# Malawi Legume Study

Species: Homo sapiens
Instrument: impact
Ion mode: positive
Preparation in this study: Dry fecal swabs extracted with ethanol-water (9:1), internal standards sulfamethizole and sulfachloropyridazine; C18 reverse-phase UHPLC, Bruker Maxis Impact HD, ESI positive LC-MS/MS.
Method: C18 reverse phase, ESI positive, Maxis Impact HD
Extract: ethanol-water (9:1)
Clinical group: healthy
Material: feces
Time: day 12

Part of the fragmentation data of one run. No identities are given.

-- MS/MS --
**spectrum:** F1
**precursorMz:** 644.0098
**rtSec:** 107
m/z	abundance
644.0156	100
613.6849	7
585.6239	5
571.1641	6
558.5540	10
535.5009	11
521.6033	8
511.7542	8
507.9544	8
507.2538	5
504.4358	6
501.8990	7
490.8773	5
490.0445	9
484.1591	5
445.9564	5
443.1314	10
436.8858	6
413.9593	5
410.7301	7
400.9448	6
389.0066	5
384.9366	6
373.0487	10
345.2431	8
333.1242	8
317.9577	7
313.2035	8

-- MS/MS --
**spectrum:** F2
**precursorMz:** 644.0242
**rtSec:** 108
m/z	abundance
642.2040	47
597.9831	37
596.2801	43
591.8760	41
568.1475	100
565.6562	41
562.4780	51
558.9096	53
558.0100	57
553.8779	47
518.8569	69
492.5547	47
484.8820	59
471.8978	51
451.4602	47
430.0434	45
424.8928	53
413.7905	41
402.8537	73
398.7685	37
396.8269	53
395.1616	45
391.7080	39
376.8737	82
371.9715	43
365.1320	55
329.9564	47
299.0154	43
289.9146	53
283.1058	39
281.9893	63
273.9552	43
263.1172	51
231.8835	35
226.9543	45
120.9683	43

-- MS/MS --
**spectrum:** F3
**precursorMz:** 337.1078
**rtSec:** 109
m/z	abundance
337.1057	100
335.2238	4
335.1578	4
333.1101	4
332.7308	6
331.2074	13
330.8189	6
321.3179	4
319.1075	6
311.8790	7
307.1298	4
299.9857	5
296.9290	6
285.9153	7
270.8795	4
268.9964	7
246.0048	4
239.9999	5
239.0480	4
218.0672	5
210.9157	5
210.0444	5
202.0854	6
182.9980	4
164.9976	3
156.8956	4
144.9346	5
120.0834	3
85.9610	5

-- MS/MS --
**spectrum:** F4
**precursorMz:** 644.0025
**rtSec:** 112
m/z	abundance
644.0056	100
641.4058	8
636.1503	6
622.0126	8
605.9559	6
599.2987	5
568.9019	6
552.7342	8
546.2731	10
538.7175	6
538.1864	6
526.7761	7
516.4757	6
503.9244	8
482.4318	6
465.6571	8
454.0920	8
437.8025	7
430.3623	6
429.8261	7
422.4108	7
419.9818	6
407.3708	6
406.9463	8
390.9961	7
386.3875	9
351.2573	6
349.7769	6
342.9531	10
320.9122	5
299.0020	6
278.0692	8
254.8967	6
214.9358	10
198.9403	5
176.0112	6

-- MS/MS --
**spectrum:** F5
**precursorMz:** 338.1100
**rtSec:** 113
m/z	abundance
338.1129	100
336.2760	31
332.2234	27
331.2112	64
330.9985	26
330.9174	25
319.1745	22
318.0645	27
313.2060	26
309.0453	34
294.9098	31
292.8859	25
281.1205	35
270.0956	31
243.0177	34
238.9096	22
236.0120	30
196.0962	27
191.0937	22
170.9691	60
155.0014	30
149.0166	38
147.0909	44
144.0644	39
85.0914	26

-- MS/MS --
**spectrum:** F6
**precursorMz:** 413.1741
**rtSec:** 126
m/z	abundance
413.1716	100
407.0627	7
397.1404	10
396.2752	7
396.1431	25
393.8667	9
382.0119	7
366.8501	8
359.2463	8
359.0089	8
341.2304	10
341.0459	8
312.0844	8
311.0346	8
310.8342	11
308.9247	12
287.9930	8
287.1000	8
286.8868	9
286.1354	14
286.1063	10
279.0238	8
266.0365	9
252.0805	14
251.0744	21
248.1509	10
248.0274	15
244.9553	7
232.0612	12
189.9384	7
187.0413	14
161.0587	12
161.0258	7
129.1028	7
127.0358	9
123.0422	7

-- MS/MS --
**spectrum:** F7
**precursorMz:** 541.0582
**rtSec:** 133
m/z	abundance
518.9812	2
489.5926	2
434.9686	2
404.4973	3
382.2168	3
273.0411	7
272.9877	3
272.0322	11
271.0326	100
158.0100	4
157.0147	6
156.0117	47
92.0515	3

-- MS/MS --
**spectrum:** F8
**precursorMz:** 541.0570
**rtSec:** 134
m/z	abundance
539.2880	3
507.5045	4
503.5306	4
498.1053	3
498.0125	3
484.0630	3
480.0940	4
462.4940	6
461.3122	3
451.1102	3
424.0428	3
416.3146	3
405.0280	3
363.0071	3
353.9581	4
350.9615	3
344.9988	5
337.1025	3
318.0896	3
293.0215	2
292.2596	3
273.0316	19
272.0341	22
271.9992	5
271.0315	100
260.9629	3
240.0500	3
201.0353	4
188.9556	3
158.0120	2
157.0127	7
156.0130	54
120.0599	4
109.0310	3
108.0400	4
92.0518	3

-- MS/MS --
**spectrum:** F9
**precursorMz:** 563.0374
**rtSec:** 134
m/z	abundance
549.4562	6
508.9869	8
468.4502	6
461.9982	9
444.9723	7
438.1816	8
433.7074	6
427.5018	8
422.0634	7
403.2038	9
393.0990	8
388.4532	6
387.9073	8
362.9445	6
360.0628	6
346.8807	6
337.9357	6
336.0418	6
330.9158	6
311.0157	12
303.0973	8
295.0007	5
294.9398	6
294.0175	24
293.0137	100
292.3550	11
291.0290	5
289.9981	6
272.8339	6
271.1509	6
271.0313	18
215.1321	5
194.2137	6
188.0221	6
151.0185	6
134.9261	8

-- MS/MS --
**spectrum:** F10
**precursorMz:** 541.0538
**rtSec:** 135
m/z	abundance
539.2770	6
539.2089	11
538.1983	6
535.1121	8
528.9788	6
524.4372	6
495.0022	10
475.4937	5
467.0324	5
462.8887	5
456.9666	7
453.0516	7
439.8243	7
437.3201	6
425.2694	5
403.9408	7
401.9074	5
398.9720	7
398.4319	5
385.9869	5
382.2677	5
363.0107	5
355.0896	7
291.0742	6
273.0322	8
272.0308	30
271.0344	100
253.9899	6
187.1190	11
182.0870	6
165.0209	5
158.1013	6
158.0105	8
157.0242	7
156.0117	37
142.0109	6

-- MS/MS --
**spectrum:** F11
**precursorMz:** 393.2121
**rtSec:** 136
m/z	abundance
393.2085	100
391.0507	7
377.2364	5
373.0758	9
359.8304	4
355.0154	6
347.2103	5
341.7292	7
332.3795	7
330.0605	6
303.1053	7
296.6961	7
296.0155	5
275.8972	6
275.1472	5
263.9909	5
252.9820	5
248.9836	7
248.0168	4
247.2388	4
236.0355	6
234.9322	5
225.0219	4
220.0260	6
213.1192	4
210.9421	9
201.9530	5
193.0283	5
172.0756	4
167.0363	6
166.0608	6
165.0703	4
142.0825	5
139.1143	4
135.0036	4
120.0822	5

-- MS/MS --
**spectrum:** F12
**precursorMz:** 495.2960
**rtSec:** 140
m/z	abundance
495.2922	100
493.4692	12
493.2967	11
466.2666	30
453.2466	15
444.8674	9
439.0290	13
437.0615	12
436.9024	8
433.2622	8
419.1100	9
413.1134	9
408.1346	12
404.9848	8
381.1501	8
381.1090	8
380.1069	9
306.8612	8
302.0426	7
272.8842	8
269.0844	8
266.0774	9
265.0829	11
253.0835	19
251.1506	8
251.0708	8
240.9499	9
225.2767	11
225.0907	27
207.0779	7
202.0236	8
197.0340	10
169.0974	8
149.0131	9
90.9768	7
80.9485	9

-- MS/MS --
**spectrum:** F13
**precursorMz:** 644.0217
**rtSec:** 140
m/z	abundance
641.0106	100
632.3686	30
601.2812	51
598.9581	33
597.5355	33
577.0862	30
561.3771	27
553.0843	36
546.8098	27
544.6323	31
544.5327	42
542.8936	26
541.3466	31
529.9934	26
529.6271	26
511.3337	51
508.3514	30
504.4874	34
465.5471	40
463.2241	38
452.9976	27
431.3335	45
417.3539	42
415.0877	42
400.3828	75
384.0589	44
383.0075	26
363.9573	42
338.9257	40
314.8533	31
272.0860	26
231.0519	45
218.9982	25
212.9501	36
178.0537	25
166.0609	36

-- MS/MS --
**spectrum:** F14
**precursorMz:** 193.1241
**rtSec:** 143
m/z	abundance
193.1209	100
191.0726	6
188.9732	8
187.9934	13
179.0910	12
176.1126	9
175.1099	9
173.0477	13
170.9861	13
169.0463	13
169.0105	11
168.9381	9
165.1284	8
165.0871	6
158.0731	20
147.1153	29
147.0665	10
146.0626	33
143.1876	13
135.0778	9
135.0460	33
133.0999	41
123.9656	8
117.0736	9
107.0852	11
105.0725	9

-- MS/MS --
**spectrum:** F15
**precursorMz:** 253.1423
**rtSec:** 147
m/z	abundance
253.1410	100
249.0670	13
240.0996	6
236.0018	8
234.1597	13
231.0528	6
229.9944	5
229.1345	9
227.9539	8
221.0383	7
220.1798	10
182.9971	8
174.1154	9
121.0690	9
109.0618	5
98.9882	8

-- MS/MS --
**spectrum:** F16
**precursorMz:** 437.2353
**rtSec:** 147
m/z	abundance
437.2340	100
429.5101	7
417.1688	12
400.0063	6
388.0935	11
382.0309	6
379.0912	6
372.2055	12
363.0621	12
355.0526	9
347.1970	9
337.2115	7
326.0461	7
318.9052	9
305.1387	16
295.0555	7
293.9781	11
293.0305	7
291.1172	12
287.1243	17
283.8901	9
271.0623	9
269.1028	7
257.0984	7
255.0351	9
252.1777	9
245.9083	9
237.0000	9
222.0456	6
215.0986	9
209.0139	19
208.0672	10
191.1578	9
186.9457	8
135.9958	9
120.0821	8

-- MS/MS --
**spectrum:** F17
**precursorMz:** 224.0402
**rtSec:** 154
m/z	abundance
224.0390	100
221.9905	5
212.1342	8
212.0547	7
208.9566	8
197.1826	7
194.9825	6
184.9723	4
182.0873	6
178.9964	9
176.9849	11
165.0255	19
163.1047	5
160.0224	7
159.9779	9
155.0013	9
154.9369	5
150.0503	6
149.0110	9
143.9933	6
142.9796	4
135.0799	7
125.0934	4
95.0894	5
93.0587	6

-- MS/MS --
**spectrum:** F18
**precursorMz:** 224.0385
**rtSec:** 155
m/z	abundance
224.0402	100
220.0324	8
219.0722	5
217.0621	5
216.9660	4
212.9479	6
207.9937	7
207.9664	9
201.9579	8
201.1363	5
201.0803	6
200.0829	12
199.9945	4
195.0359	5
189.9901	9
189.1334	5
189.1060	8
187.9485	6
178.9935	5
178.0394	4
177.9613	5
177.1316	7
165.0631	4
165.0346	4
164.0185	5
163.0835	6
149.0562	6
147.0141	7
146.0029	5
139.9867	6
138.0523	4
110.0616	6
101.9561	6
81.0717	4

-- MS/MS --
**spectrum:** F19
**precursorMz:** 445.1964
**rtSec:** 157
m/z	abundance
445.2000	100
437.2703	8
433.0656	10
430.0410	9
429.1712	15
428.1621	29
421.1097	8
409.1733	8
405.0864	8
402.8398	10
398.1169	12
382.1809	17
380.1634	8
370.8826	8
370.4356	10
367.1132	8
358.1010	26
357.0969	39
350.0711	11
343.1032	8
314.0879	22
313.0669	7
313.0029	9
297.0746	29
282.0988	8
262.9377	8
258.0200	11
250.8663	9
246.9650	8
239.0720	8
225.0469	7
210.0664	7
206.9322	8
196.9214	10
181.1211	9
101.0609	13

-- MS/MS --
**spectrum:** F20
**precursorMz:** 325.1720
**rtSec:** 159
m/z	abundance
325.1729	17
322.0217	9
316.9555	8
294.1923	9
293.0743	6
292.7354	5
291.9782	9
285.9491	10
273.0028	7
265.1216	6
265.0872	8
263.8832	6
256.0547	7
252.9075	7
251.1230	8
251.0807	10
250.0711	8
248.0256	10
241.0490	9
233.0209	7
210.1398	6
208.1155	9
207.1128	9
183.0946	7
182.0808	100
181.1568	6
164.0719	81
157.1180	8
151.0228	8
136.0807	17
126.0904	39
124.0754	8
102.0592	7
83.0867	7
75.9498	5

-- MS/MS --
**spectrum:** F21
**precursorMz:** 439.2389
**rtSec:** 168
m/z	abundance
439.2411	37
437.1797	8
424.8320	10
422.2151	8
414.1912	10
396.1803	12
383.1037	8
366.0344	8
365.7537	9
339.2278	9
331.0303	9
293.2086	16
293.1817	8
292.2037	67
277.0375	11
276.1823	8
275.1733	15
269.9965	10
259.9915	9
243.9395	11
241.9903	9
223.0743	11
221.1325	18
208.0324	9
205.1095	9
204.9349	10
204.0998	28
203.1212	10
172.0963	9
171.0221	12
148.0507	16
147.0450	100
130.9314	9
129.1004	9
119.0541	13
101.0773	11

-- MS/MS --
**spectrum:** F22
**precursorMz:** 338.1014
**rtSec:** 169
m/z	abundance
338.1035	100
336.1808	23
334.0417	15
331.2156	30
322.2088	18
322.1095	15
315.9674	26
315.2969	23
313.0659	13
305.1067	26
299.0988	17
297.0411	18
294.0778	30
292.8184	21
292.0917	17
283.0992	16
279.0526	18
270.0199	14
269.1215	17
267.0238	21
257.9499	19
241.9848	18
235.0930	14
222.0530	16
221.0176	14
216.0226	21
211.1169	15
189.0807	16
182.0418	15
163.1461	18
121.0558	17

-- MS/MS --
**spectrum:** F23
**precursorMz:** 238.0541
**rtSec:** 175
m/z	abundance
238.0539	100
229.7955	10
222.0499	6
205.0414	7
197.9916	7
196.9517	7
195.9165	7
184.1527	13
180.0473	5
179.0438	40
169.9313	6
163.0592	7
150.0270	10
145.0172	10
144.9931	6
135.0077	6
134.0181	8
133.0672	6
118.0656	9
81.0720	8

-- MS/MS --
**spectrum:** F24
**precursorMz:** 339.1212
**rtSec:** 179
m/z	abundance
339.1176	52
337.1407	7
337.1042	100
337.0461	7
337.0148	7
336.9934	6
336.0263	7
327.0475	8
323.0236	6
319.9974	8
319.0410	5
314.0627	7
306.0498	13
304.0287	5
293.1863	11
292.1255	6
285.1798	9
282.0807	5
281.0687	8
275.1549	6
273.9344	10
258.0216	8
253.0705	6
214.8596	7
214.0938	6
203.1495	9
202.1476	5
189.0561	6
182.0547	6
178.0945	10
166.0687	7
164.0772	8
136.0761	5
133.0961	7
83.0864	5

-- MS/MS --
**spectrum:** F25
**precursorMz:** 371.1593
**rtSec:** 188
m/z	abundance
371.1612	100
369.3578	14
369.0655	9
368.8773	4
368.7286	7
359.2454	7
358.0032	4
351.0097	6
343.0863	11
342.0932	6
337.9648	4
336.0328	7
331.1265	6
324.2351	4
315.6762	5
314.1116	4
313.9452	4
300.1058	7
282.9925	5
273.1517	5
272.3164	5
266.0714	5
245.1018	12
239.0566	5
228.1108	11
226.1081	45
219.1481	7
213.9261	5
195.0669	5
187.1508	4
181.0543	6
175.1514	5
174.9933	4
166.0890	10
129.1131	8
126.0891	5

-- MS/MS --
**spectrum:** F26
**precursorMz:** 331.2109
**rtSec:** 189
m/z	abundance
331.2107	100
296.0979	14
295.9991	10
295.1003	78
295.0556	8
293.1046	7
292.9530	7
285.1103	8
280.2100	9
277.0816	13
277.0426	8
269.2330	14
268.0878	8
267.1043	40
258.7952	8
256.0300	8
254.0887	11
250.0866	12
249.0940	30
231.0828	12
230.1578	7
221.0803	9
219.0824	7
214.9537	9
213.1515	7
211.0734	7
205.0478	13
199.0722	11
191.0155	7
178.0738	9
167.8190	9
165.0536	9
153.0711	7
152.0605	7
121.0669	13
115.9600	12

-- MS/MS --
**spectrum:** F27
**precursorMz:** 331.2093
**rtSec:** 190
m/z	abundance
331.2100	100
329.1937	7
313.1296	7
313.1014	8
311.1070	6
305.0623	5
302.0977	6
297.0433	6
296.1080	6
296.0453	5
295.0960	57
294.1460	5
290.8633	5
285.0972	6
277.0942	5
268.7404	9
267.2264	7
264.1496	5
249.1632	5
249.0899	10
234.9306	5
231.1512	5
229.0745	5
225.0849	8
223.1361	8
211.0685	7
206.1215	6
181.0675	6
179.0825	7
164.9666	5
149.0664	5
139.1139	10
137.0956	5
111.0094	5
102.0580	8
86.0984	5

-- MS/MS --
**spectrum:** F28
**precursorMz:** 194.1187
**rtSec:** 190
m/z	abundance
194.1208	100
192.0226	10
188.9473	8
179.0370	8
177.9612	7
177.0498	11
171.0596	10
170.9832	6
160.9862	8
135.0471	42

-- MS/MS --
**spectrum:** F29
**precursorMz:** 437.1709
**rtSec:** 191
m/z	abundance
437.1689	100
435.2692	7
434.7101	6
421.1123	6
420.1500	36
419.1337	12
417.2103	6
396.1681	7
396.1011	6
390.7575	6
380.1839	6
378.0966	36
377.0450	8
358.0493	6
354.0399	6
351.1145	7
347.0197	6
343.0170	9
340.6852	8
339.1642	6
336.0867	7
336.0542	6
315.1768	6
306.0448	6
302.0911	6
300.1880	6
287.0997	6
282.0464	7
264.1219	6
262.9893	6
242.1532	8
224.9329	8
208.1236	6
163.0548	6
147.0450	7

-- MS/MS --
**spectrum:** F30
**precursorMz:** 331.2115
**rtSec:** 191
m/z	abundance
331.2096	100
329.1962	16
329.1194	8
314.1227	8
313.1098	8
295.1018	23
294.7598	7
289.1796	6
288.1554	7
277.0187	10
276.8942	6
268.2350	10
267.1086	15
263.9153	6
260.0834	13
249.0952	9
238.9130	8
234.8525	8
231.0269	6
225.0886	14
224.9816	8
219.0434	6
210.0741	16
208.0818	7
205.0617	8
193.1684	8
180.1029	7
179.0863	8
178.0769	6
177.8510	6
170.0770	8
156.1408	10
147.0446	8
124.0734	10
120.0797	8
115.0666	8

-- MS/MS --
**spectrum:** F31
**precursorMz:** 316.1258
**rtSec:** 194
m/z	abundance
314.1554	12
312.0847	11
304.9837	12
298.1208	17
297.1114	24
289.1600	7
280.1031	10
279.1021	10
277.0887	15
259.1219	9
250.9212	9
236.0288	8
227.0770	11
223.1191	8
220.9151	8
200.1088	8
187.0905	8
185.0597	8
166.0786	8
163.0470	9
162.0614	7
161.0595	14
156.8879	7
155.0432	8
150.0647	16
149.0593	100
149.0338	7
149.0160	8
148.0776	22
133.0621	7
131.0874	11
123.0418	18
121.0641	7
109.0995	9
107.0497	21
105.0349	7

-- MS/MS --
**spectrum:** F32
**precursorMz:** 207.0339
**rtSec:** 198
m/z	abundance
207.0304	100
201.9746	10
198.0594	13
191.0537	13
189.0255	30
183.0738	17
181.0594	15
162.0563	22
162.0126	16
160.0097	19
150.8656	18
149.0132	13
147.0124	15
145.0398	13
141.0209	15
140.0465	12
125.9903	27
117.0697	16
84.9613	12

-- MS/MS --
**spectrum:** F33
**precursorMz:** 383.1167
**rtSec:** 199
m/z	abundance
383.1137	20
381.1819	12
365.1784	11
363.2461	8
347.1451	10
339.1004	8
331.2255	27
327.0305	7
327.0043	10
323.0523	7
317.1144	7
288.9467	8
287.1389	8
270.0816	17
269.0685	100
267.0632	11
258.1374	7
257.0814	8
256.0022	12
252.0622	14
251.0612	33
238.1290	11
233.0479	7
225.0458	21
215.0368	16
213.0781	7
213.0479	7
207.0365	16
195.0609	7
195.0336	7
187.1474	7
186.9940	7
182.0839	7
178.1362	11
157.0139	8
89.0733	8

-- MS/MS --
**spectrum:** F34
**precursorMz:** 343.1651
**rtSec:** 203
m/z	abundance
343.1643	100
341.2703	5
341.2167	15
335.1760	7
327.1395	8
327.1152	9
327.0763	7
326.1911	6
325.1553	10
321.1724	8
321.0540	7
319.1194	9
306.9178	14
305.1287	5
302.0869	6
301.1615	5
286.1080	8
283.0965	7
282.1599	8
274.0544	6
265.0852	8
258.1510	10
257.0598	7
255.1272	6
249.9709	7
246.0451	9
241.0135	11
224.0441	6
221.1628	7
220.0315	8
219.1722	6
210.9219	8
163.0776	12
162.9187	5
137.0618	7
128.0482	6

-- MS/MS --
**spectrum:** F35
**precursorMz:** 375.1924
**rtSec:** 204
m/z	abundance
375.1876	100
373.3259	5
373.2434	5
373.1996	6
373.1720	8
369.8479	4
350.3459	8
349.0518	4
347.1019	4
344.1196	5
343.0805	7
336.9861	4
316.9095	7
303.1867	4
303.0524	4
300.9307	5
294.2089	4
287.1093	4
285.1621	5
256.0511	7
251.1030	6
247.0880	4
241.9494	4
227.0680	4
225.8457	4
215.1353	5
205.0609	4
204.0628	20
183.0129	6
174.0476	5
173.0079	5
138.0215	4
137.0778	7
133.0749	4
120.0299	4
111.0475	4

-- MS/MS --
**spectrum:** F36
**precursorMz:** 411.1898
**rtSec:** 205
m/z	abundance
411.1880	51
409.1951	6
386.9127	7
382.2337	8
381.0054	6
377.8689	7
375.2303	6
368.9397	7
341.2562	11
331.2167	8
324.0038	8
321.0798	7
320.9424	6
310.8615	6
299.1650	6
294.1084	9
291.8948	7
282.1130	7
270.8477	6
265.1520	11
265.0677	6
253.1588	6
238.0503	8
235.1463	27
227.1391	6
185.0871	7
178.0890	6
178.0634	32
177.0556	100
149.0616	11
147.0454	27
146.0282	6
145.0302	19
126.0906	8
117.0347	6
93.0721	8

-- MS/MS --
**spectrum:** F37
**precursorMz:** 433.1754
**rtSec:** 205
m/z	abundance
433.1712	100
431.2366	9
431.1773	7
427.7478	6
421.8462	8
420.1596	9
412.0279	7
409.8991	7
409.1667	10
401.1570	8
391.1604	7
391.0830	6
387.9984	8
386.4327	6
369.1787	6
364.0599	6
345.1247	6
333.0755	7
328.1490	8
327.1614	5
324.8705	8
303.0829	6
298.0242	7
291.1360	5
285.1392	9
273.2296	7
244.0347	11
240.0279	7
232.9940	6
219.0228	6
208.0946	7
202.0944	6
177.0611	6
137.0531	6
132.0808	6
128.1095	6

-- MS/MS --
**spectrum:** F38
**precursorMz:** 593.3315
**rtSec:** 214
m/z	abundance
593.3311	100
591.3076	10
544.9326	7
508.5278	6
504.8489	6
503.3344	6
482.9527	7
471.2710	6
470.2680	25
469.2520	20
468.2408	20
468.1458	6
467.1436	6
465.7318	10
424.1741	6
412.0042	6
394.0392	7
374.2174	6
346.1837	8
345.1837	50
344.1771	11
343.1662	29
319.1985	6
314.0716	7
313.0243	6
300.1851	7
285.1592	14
241.0046	7
226.9979	7
194.0873	6
181.0488	6
178.0973	6
177.0598	11
166.0863	12
130.0315	6
124.0451	6

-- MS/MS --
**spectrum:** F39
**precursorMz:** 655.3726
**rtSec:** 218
m/z	abundance
655.3820	27
651.2877	11
646.2784	10
621.2588	10
620.4268	10
619.2181	10
618.3154	12
617.3324	15
615.1037	9
591.3192	25
583.2805	10
574.3702	10
565.0778	10
537.7963	9
537.5093	11
533.4049	10
516.7394	11
513.5820	10
499.2609	18
498.2648	100
486.9606	10
485.2504	10
484.2491	12
467.2123	11
466.2318	10
455.9158	11
439.2182	17
438.2102	13
373.1727	12
333.2273	13
295.1792	13
291.0199	10
258.9356	10
177.0559	11
130.1102	11
88.0402	11

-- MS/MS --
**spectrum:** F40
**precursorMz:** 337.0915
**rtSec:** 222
m/z	abundance
335.3631	7
330.0550	6
327.1591	16
326.6625	29
326.1584	100
325.1549	9
318.1761	6
317.1544	6
314.9752	6
313.2136	7
300.9169	8
287.1342	12
283.0500	6
282.9544	6
277.0271	6
257.0110	6
253.9077	7
252.1875	6
246.1479	6
245.0042	7
224.0599	5
218.1096	8
216.0887	6
211.9919	8
211.0654	6
191.1043	9
180.0314	10
171.0320	5
159.0137	12
139.1178	5
138.0640	6
126.0909	7
122.1029	8
109.1038	10
95.1022	7
83.0869	12
